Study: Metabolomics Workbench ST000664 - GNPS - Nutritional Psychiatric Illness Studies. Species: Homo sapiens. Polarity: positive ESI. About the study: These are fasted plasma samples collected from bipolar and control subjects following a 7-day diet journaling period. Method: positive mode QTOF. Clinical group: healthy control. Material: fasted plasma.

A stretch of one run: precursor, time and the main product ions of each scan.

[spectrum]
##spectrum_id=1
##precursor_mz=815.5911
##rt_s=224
Peak m/z,Int.
457.2825,100.00
815.5879,97.41
755.5674,41.75
323.2256,22.84
681.5309,10.54
397.2623,9.58
663.5223,9.47
415.2724,6.22
341.2357,5.41

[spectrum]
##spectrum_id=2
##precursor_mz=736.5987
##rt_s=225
Peak m/z,Int.
557.4418,100.00
378.2889,91.99
360.3180,50.93
361.3215,34.30
342.3079,34.11
359.3148,32.84
377.3455,29.30
341.3041,26.49
378.3466,21.02
343.3112,20.31
376.3405,19.85
736.5969,15.60
268.2721,6.42
267.2677,5.77
557.9469,4.75
323.2230,4.59
245.1583,4.28
415.2719,4.06

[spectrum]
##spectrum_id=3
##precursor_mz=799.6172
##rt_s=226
Peak m/z,Int.
441.3051,100.00
739.5894,65.14
799.6131,55.76
665.5579,21.79
399.2950,11.99
721.5850,7.09
647.5403,6.12
440.9804,5.57

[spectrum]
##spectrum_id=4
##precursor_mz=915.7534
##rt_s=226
Peak m/z,Int.
557.4420,100.00
378.2874,44.56
736.5958,22.16
557.9452,5.08

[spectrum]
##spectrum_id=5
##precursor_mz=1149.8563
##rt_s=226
Peak m/z,Int.
791.5430,100.00
755.5711,17.38
1149.8462,12.55
663.5219,4.17

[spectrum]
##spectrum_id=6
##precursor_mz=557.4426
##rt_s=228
Peak m/z,Int.
378.2881,100.00
557.4404,80.76
323.2249,18.31
415.2703,9.97
245.1583,8.95
223.0485,4.00

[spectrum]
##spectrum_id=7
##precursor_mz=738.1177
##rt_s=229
Peak m/z,Int.
558.4438,100.00
558.9443,98.83
378.7904,81.35
379.2913,77.15
557.9420,42.19
379.7942,29.69
378.2863,25.44
360.3194,17.03
342.3102,14.17
361.3224,14.00
343.3073,11.68
359.3130,9.95
377.3485,9.12
323.2307,8.52
557.4365,8.29
378.3488,8.15
738.1209,6.90
324.2271,6.78
379.3467,6.18
341.3087,5.86
416.2759,5.61
362.3280,5.15
245.1585,4.57
344.3090,4.55

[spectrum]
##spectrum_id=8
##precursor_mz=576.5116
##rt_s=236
Peak m/z,Int.
559.4694,100.00
279.2320,31.84
217.0178,20.02
541.4585,14.92
523.4459,6.70
218.0209,6.28

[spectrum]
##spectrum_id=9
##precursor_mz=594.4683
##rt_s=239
Peak m/z,Int.
279.2314,100.00
559.4714,80.81
577.4830,27.05
541.4564,12.35
523.4504,7.78
405.3715,6.75
513.4693,5.26
137.1343,4.37
297.2437,4.30

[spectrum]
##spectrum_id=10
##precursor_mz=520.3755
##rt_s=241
Peak m/z,Int.
520.3699,100.00
460.2615,55.27
323.2252,32.15
348.3630,23.14
366.3780,18.59
502.3737,10.77
503.3010,10.57
184.0753,10.44
59.0628,8.13
341.2321,7.81
503.3293,6.90
485.3835,6.77
485.4197,6.77
435.3948,6.42
460.2990,5.16
458.3630,4.94
457.2786,4.93
458.2769,3.29
383.1825,3.01
458.2238,2.88
326.2305,2.78
177.1083,2.69
459.2911,2.47
502.3275,2.37

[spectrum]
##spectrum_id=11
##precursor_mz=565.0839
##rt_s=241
Peak m/z,Int.
371.0524,100.00
195.0350,23.62
329.0068,10.89
565.0818,8.60
310.9962,4.42

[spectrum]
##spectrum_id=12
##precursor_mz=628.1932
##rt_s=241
Peak m/z,Int.
371.1004,100.00
355.0696,91.31
628.1932,48.36
445.1158,27.76
223.0641,24.27
281.0508,18.53
429.0870,16.96
341.0193,16.63
266.9991,15.84
297.0829,7.97
593.1457,7.53
207.0334,5.71
611.1749,4.61

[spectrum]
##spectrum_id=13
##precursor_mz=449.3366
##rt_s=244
Peak m/z,Int.
59.0631,100.00
449.3397,93.51
414.3322,7.93
431.3605,6.61
342.3037,5.77
195.0366,5.26
381.2927,5.08
116.9667,4.71
407.2564,4.59

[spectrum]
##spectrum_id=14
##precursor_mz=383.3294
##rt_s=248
Peak m/z,Int.
383.3239,100.00
59.0629,72.17

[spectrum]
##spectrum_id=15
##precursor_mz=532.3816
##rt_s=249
Peak m/z,Int.
532.3781,100.00
497.4031,36.91
370.3358,36.40
129.0547,30.30
174.1508,19.41
452.4045,15.64
307.3210,12.89
313.2723,11.39
515.3529,10.44
497.3812,10.25
181.1591,9.90
307.2901,9.67
453.2605,7.83
195.0388,7.70
370.3256,7.07
156.1370,6.89
149.1396,6.74
333.3024,6.71
333.3179,6.71
325.3054,3.32
69.0728,3.06
143.0706,2.20
99.1171,1.83

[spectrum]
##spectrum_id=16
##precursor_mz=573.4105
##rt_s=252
Peak m/z,Int.
573.4083,100.00
59.0622,10.52
195.0362,9.56
161.1347,7.70
439.2466,6.15
520.4799,3.90
256.2303,2.51
321.2516,2.45
119.0839,2.19
390.9629,1.93
469.0870,1.70
263.1214,1.59
133.1002,1.52
119.0961,1.49
571.5014,1.40
513.2716,1.33
513.3123,1.33
513.1821,1.33
301.2045,1.19
173.0977,1.03
295.2285,1.01
149.0237,0.96
556.4942,0.92
237.0915,0.90
513.2029,0.89
214.9609,0.86
469.2245,0.85
464.4157,0.84

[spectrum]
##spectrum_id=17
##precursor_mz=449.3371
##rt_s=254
Peak m/z,Int.
449.3367,100.00
59.0623,99.76

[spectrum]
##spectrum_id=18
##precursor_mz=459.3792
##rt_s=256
Peak m/z,Int.
459.3797,100.00
59.0633,54.20
398.9860,9.76
338.9818,9.00
325.2313,8.81
403.1876,6.54
338.9636,6.00
195.0391,4.55
214.9587,2.39

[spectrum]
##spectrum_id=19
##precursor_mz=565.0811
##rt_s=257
Peak m/z,Int.
371.0536,100.00
195.0340,45.00
329.0054,10.97
565.0762,6.13
268.9557,5.36
116.9707,4.46

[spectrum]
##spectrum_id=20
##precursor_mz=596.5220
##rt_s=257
Peak m/z,Int.
561.4830,100.00
543.4737,22.20
579.4964,20.00
515.4832,10.71
596.5193,9.28
525.4687,6.98
263.2401,5.09

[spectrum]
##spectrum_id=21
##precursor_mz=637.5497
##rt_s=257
Peak m/z,Int.
637.5589,100.00
581.2397,63.38
59.0635,47.19
620.3044,23.74
601.4028,17.98
525.1733,10.08
393.1004,5.82

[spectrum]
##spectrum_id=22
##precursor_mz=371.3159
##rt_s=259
Peak m/z,Int.
195.0333,100.00
371.3116,66.42
129.0551,57.30
59.0627,53.82
116.9674,42.70
329.0075,17.60
101.0612,15.72
147.0651,15.52
259.1886,14.41
310.9985,14.01
293.0056,12.89
241.1787,11.95
295.0044,8.62
111.0426,7.67
268.9436,7.13
55.0572,6.70
353.0374,6.60
241.1923,6.49
71.0875,6.35
268.2629,6.17
184.8538,6.14
326.3444,5.44
152.9949,4.97
250.9800,4.77
111.0496,4.58
192.8894,4.18

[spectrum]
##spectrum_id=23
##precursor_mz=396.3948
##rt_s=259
Peak m/z,Int.
149.0220,100.00
59.0626,79.64
396.3935,70.46
379.2107,46.24
249.0732,20.29
101.0570,9.96
379.2345,9.72
113.1341,5.79
261.1429,5.62
57.0736,5.37
379.2995,5.30
119.0721,5.12
71.0881,5.04
379.3216,5.01

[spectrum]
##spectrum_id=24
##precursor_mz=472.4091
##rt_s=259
Peak m/z,Int.
352.2596,100.00
59.0629,76.86
412.2821,36.53
351.2425,23.35
341.3056,17.90
430.2766,14.35
437.4171,13.03
370.2744,11.98
83.0891,7.57
455.2980,4.43
413.2605,4.22

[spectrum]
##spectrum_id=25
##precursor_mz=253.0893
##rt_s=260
Peak m/z,Int.
195.0368,100.00
116.9683,60.89
59.0632,32.98
134.9789,4.30

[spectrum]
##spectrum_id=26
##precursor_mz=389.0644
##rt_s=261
Peak m/z,Int.
195.0356,100.00
116.9681,27.93
371.0527,19.67
389.0629,5.57
134.9776,4.86

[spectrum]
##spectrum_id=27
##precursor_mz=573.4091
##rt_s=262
Peak m/z,Int.
573.4069,100.00
59.0632,22.74
513.3083,12.89
195.0387,10.93
556.4418,8.06
161.1353,5.15
556.4900,4.03
514.3057,3.87
323.2209,2.56
513.2213,1.93
119.0881,1.86

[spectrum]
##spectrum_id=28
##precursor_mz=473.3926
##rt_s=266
Peak m/z,Int.
473.3931,100.00
59.0633,87.30
195.0366,12.40
279.0904,6.01

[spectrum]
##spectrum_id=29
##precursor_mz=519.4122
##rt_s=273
Peak m/z,Int.
519.4148,100.00
501.3530,75.24
437.3230,25.10
59.0631,20.29
347.2939,14.38
361.3259,11.73
177.0523,10.95
459.2953,9.55
385.3018,9.42
195.0382,6.70
461.3635,5.89
439.2634,5.75
425.3434,4.24
443.3390,3.61
517.6946,3.12
517.7524,3.12
323.2325,3.08
502.2270,3.07
502.3449,3.07
484.3716,3.02

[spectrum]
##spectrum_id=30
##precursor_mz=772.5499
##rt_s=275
Peak m/z,Int.
772.5464,100.00
435.3471,33.37
184.0730,11.78
338.3393,2.56
295.1940,1.76
737.5281,1.59

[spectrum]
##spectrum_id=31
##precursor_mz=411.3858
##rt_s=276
Peak m/z,Int.
217.0172,100.00
338.3410,32.23
411.3889,21.01
394.2318,4.63

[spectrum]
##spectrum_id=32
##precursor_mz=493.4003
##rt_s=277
Peak m/z,Int.
493.4012,100.00
223.0519,97.35
59.0627,70.12
159.0813,20.70
241.0628,20.23
238.9991,19.48
287.0221,16.34
147.1149,11.81
279.1105,9.87
205.0358,9.46
476.2969,8.91
261.0381,8.42
476.3218,7.97
195.0370,6.55
437.1294,6.54
305.0282,5.61
179.0288,5.58
307.1125,5.48
335.1646,5.09
364.1744,4.97
131.0849,4.87
131.0542,3.98
364.2054,3.98
363.1791,3.97

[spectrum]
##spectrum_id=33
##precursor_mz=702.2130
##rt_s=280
Peak m/z,Int.
702.2117,100.00
355.0692,66.16
371.1006,57.18
429.0884,41.31
445.1175,39.06
341.0183,28.12
281.0510,18.51
667.1759,14.50
266.9984,11.50
223.0622,9.68
297.0865,8.01
519.1394,5.44
364.3576,4.85
207.0323,4.37
359.0307,3.58
360.3249,3.41
685.1804,3.08
315.0907,2.92

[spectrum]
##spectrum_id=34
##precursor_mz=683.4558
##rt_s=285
Peak m/z,Int.
683.4608,100.00
623.3177,11.29
59.0629,8.01
622.3126,7.75
511.1867,2.71
500.4365,2.58
624.4288,1.99
510.1894,1.70
620.3831,1.66
623.2225,1.44
567.2421,1.43
623.4205,1.33
566.2746,1.27
666.4573,1.15
622.2820,1.11
621.4056,1.11
601.4106,0.98
335.1810,0.97
624.3096,0.89
517.2383,0.81
623.2578,0.78
623.4910,0.78
454.1313,0.76
494.3897,0.69
623.4420,0.66
624.4060,0.55

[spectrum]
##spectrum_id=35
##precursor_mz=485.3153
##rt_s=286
Peak m/z,Int.
351.2576,100.00
485.3117,89.65
369.2737,17.79
425.2914,10.63

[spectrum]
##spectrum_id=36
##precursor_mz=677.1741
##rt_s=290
Peak m/z,Int.
617.1777,100.00
184.0759,59.87
617.4670,15.39
617.1405,15.38
184.0644,14.70
642.5554,11.78
617.2128,11.54
659.2716,7.95
617.4425,7.69
185.0800,4.21

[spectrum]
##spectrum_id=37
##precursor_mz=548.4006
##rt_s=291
Peak m/z,Int.
548.4049,100.00
376.3955,24.11
530.3945,15.56
394.4062,8.67
474.3840,2.36

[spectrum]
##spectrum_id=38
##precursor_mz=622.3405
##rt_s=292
Peak m/z,Int.
510.1891,100.00
566.2504,74.55
509.1849,34.59
454.1265,26.76
223.0527,17.69
453.1230,17.40
336.1811,15.89
279.1154,14.78
335.1765,11.54
565.2448,11.48
280.1184,11.32
272.2097,10.41
224.0556,9.00
271.2072,7.77
434.1585,5.50
397.0616,4.36
398.0624,4.00

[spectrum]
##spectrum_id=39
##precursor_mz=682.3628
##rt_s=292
Peak m/z,Int.
682.3681,100.00
622.3114,54.83
621.3097,18.77
510.1874,10.90
566.2470,8.20
509.1840,6.36
59.0634,5.30
565.2463,3.48
453.1241,2.35
454.1249,2.31

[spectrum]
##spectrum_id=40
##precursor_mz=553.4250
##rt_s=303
Peak m/z,Int.
553.4186,100.00
59.0627,53.71
535.4385,31.35
535.4054,6.27
195.0322,5.24
419.3472,4.69
341.2973,4.24
499.4538,4.19
517.4672,3.32
500.4671,3.26

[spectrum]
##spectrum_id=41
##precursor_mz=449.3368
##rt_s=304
Peak m/z,Int.
449.3353,100.00
59.0621,82.62
431.3939,15.11
400.3195,13.94
342.3076,10.10
431.3490,7.55
431.4121,6.71
195.0376,6.35
116.9661,5.46
368.3421,4.65
407.3088,3.67
405.0248,3.66
389.3473,3.59
341.2972,3.36

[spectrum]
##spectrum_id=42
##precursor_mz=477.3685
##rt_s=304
Peak m/z,Int.
477.3662,100.00
59.0631,86.28
417.3117,8.89
195.0366,8.26
417.1515,6.40
459.3471,5.59

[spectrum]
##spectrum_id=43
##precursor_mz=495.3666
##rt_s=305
Peak m/z,Int.
419.3505,100.00
495.3622,99.61
153.0529,16.72
125.0592,10.61

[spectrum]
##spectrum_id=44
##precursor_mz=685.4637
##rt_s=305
Peak m/z,Int.
644.2925,100.00
430.0792,8.04
625.4579,7.66
643.2778,6.21
59.0617,4.39

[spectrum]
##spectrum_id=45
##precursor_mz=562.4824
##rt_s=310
Peak m/z,Int.
562.4837,100.00
100.1116,43.68
195.0352,35.96
502.3181,26.76
544.3471,7.84
502.2958,5.02
197.0382,2.62
480.4200,2.45
357.3686,2.12

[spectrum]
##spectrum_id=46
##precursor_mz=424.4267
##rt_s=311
Peak m/z,Int.
59.0628,100.00
424.4258,87.16
239.1447,10.80
407.3375,8.06
364.1803,4.76

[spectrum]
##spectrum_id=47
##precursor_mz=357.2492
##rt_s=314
Peak m/z,Int.
357.2468,100.00
348.2460,41.06
162.9456,19.91
284.2625,11.52
59.0629,9.74
264.2794,8.11
222.0168,7.43
136.9304,7.00
274.9694,6.61
118.9191,5.98
297.0058,5.15
236.9753,4.61
236.2383,3.83
86.0993,3.70
83.0843,2.73

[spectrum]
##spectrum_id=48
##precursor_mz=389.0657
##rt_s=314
Peak m/z,Int.
195.0359,100.00
116.9682,26.56
371.0547,19.21
389.0639,8.29

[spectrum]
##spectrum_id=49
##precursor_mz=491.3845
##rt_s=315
Peak m/z,Int.
59.0628,100.00
456.3566,82.45
195.0342,19.54
474.3155,7.62
117.0316,7.57
431.1594,7.26
174.1453,6.92

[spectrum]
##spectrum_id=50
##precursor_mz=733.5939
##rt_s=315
Peak m/z,Int.
675.5417,100.00
733.5874,84.96
184.0737,61.08

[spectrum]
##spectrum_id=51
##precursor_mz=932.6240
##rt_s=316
Peak m/z,Int.
932.6194,100.00
259.1694,94.78
915.5952,89.06
859.5349,40.75
897.5939,35.64
841.5245,15.94
803.4769,12.08
872.5255,8.07
873.4698,5.61
785.4474,5.53
203.1039,4.79
639.4246,4.61
